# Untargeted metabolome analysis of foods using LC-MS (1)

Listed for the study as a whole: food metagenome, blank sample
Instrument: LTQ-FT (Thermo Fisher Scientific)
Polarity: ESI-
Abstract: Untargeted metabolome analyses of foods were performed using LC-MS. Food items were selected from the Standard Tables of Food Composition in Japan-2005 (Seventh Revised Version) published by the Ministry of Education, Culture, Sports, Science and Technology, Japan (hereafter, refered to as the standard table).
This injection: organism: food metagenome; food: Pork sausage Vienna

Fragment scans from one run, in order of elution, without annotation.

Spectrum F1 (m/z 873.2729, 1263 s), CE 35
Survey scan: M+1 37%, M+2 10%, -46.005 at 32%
<x>309.366 744.488 651.088 663.047 828.975 723.997 530.794 783.732 369.383 656.456 741.025</x>
<height>100 63 54 39 35 34 20 20 16 13 12</height>

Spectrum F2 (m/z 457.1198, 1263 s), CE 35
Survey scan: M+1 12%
<x>341.151 161.057 410.983 179.033 280.877 421.313 221.111 337.257 399.729 391.003 439.496</x>
<height>100 48 18 17 16 8 7 4 4 4 4</height>

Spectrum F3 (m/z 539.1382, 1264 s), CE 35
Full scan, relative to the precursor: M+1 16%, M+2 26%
<x>503.227 425.045 505.131 504.226 383.334 443.039 341.125 160.938 179.005 426.092 280.889 221.006 495.049 405.142 342.963 444.072 408.193 384.066</x>
<height>100 32 27 22 20 18 17 15 12 11 11 5 4 4 4 4 3 3</height>

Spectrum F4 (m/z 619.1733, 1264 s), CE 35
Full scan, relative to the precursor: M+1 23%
<x>503.280 340.911 425.071 443.008 573.216 529.156 280.728 382.979 220.946</x>
<height>100 19 15 13 8 5 4 4 4</height>

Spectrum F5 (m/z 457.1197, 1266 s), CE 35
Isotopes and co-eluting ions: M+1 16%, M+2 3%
<x>341.221 160.980 178.983 280.936 411.058 262.916 221.179 409.483</x>
<height>100 50 19 15 9 6 4 4</height>

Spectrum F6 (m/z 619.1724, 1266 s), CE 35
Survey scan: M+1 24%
<x>503.163 341.095 425.097 443.009 383.241 572.846 280.996 262.908</x>
<height>100 18 13 12 9 7 5 3</height>

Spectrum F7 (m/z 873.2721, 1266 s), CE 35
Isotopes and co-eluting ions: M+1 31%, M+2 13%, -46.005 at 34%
<x>369.233 763.773 855.178 754.872 630.905</x>
<height>100 83 62 33 28</height>

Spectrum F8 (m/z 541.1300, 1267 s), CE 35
<x>503.182 425.103 504.134 160.969 340.946 505.209 442.892 383.292 178.973 426.058 280.891 263.141 494.942 221.107 161.891 427.013 443.848 384.241 342.005</x>
<height>100 47 38 36 27 24 16 14 10 9 8 8 7 7 6 5 5 5 3</height>

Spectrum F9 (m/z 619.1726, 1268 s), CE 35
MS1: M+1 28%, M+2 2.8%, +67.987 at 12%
<x>503.188 340.902 425.110 443.106 573.087 280.939 383.217 262.957 275.988</x>
<height>100 26 23 18 11 7 6 4 3</height>

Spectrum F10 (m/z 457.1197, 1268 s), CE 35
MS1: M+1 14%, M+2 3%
<x>341.070 160.947 179.002 280.773 263.049 221.073 391.266 328.191</x>
<height>100 44 15 10 8 6 4 4</height>

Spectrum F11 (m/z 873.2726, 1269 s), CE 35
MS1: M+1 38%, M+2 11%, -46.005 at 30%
<x>369.257 834.779 394.996 641.099 710.870 735.209</x>
<height>100 49 19 18 16 13</height>

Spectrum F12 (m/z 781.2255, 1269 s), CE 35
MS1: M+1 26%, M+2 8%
<x>665.237 605.081 502.756 545.345 735.167 587.279 425.095 383.387</x>
<height>100 16 13 8 6 5 5 4</height>
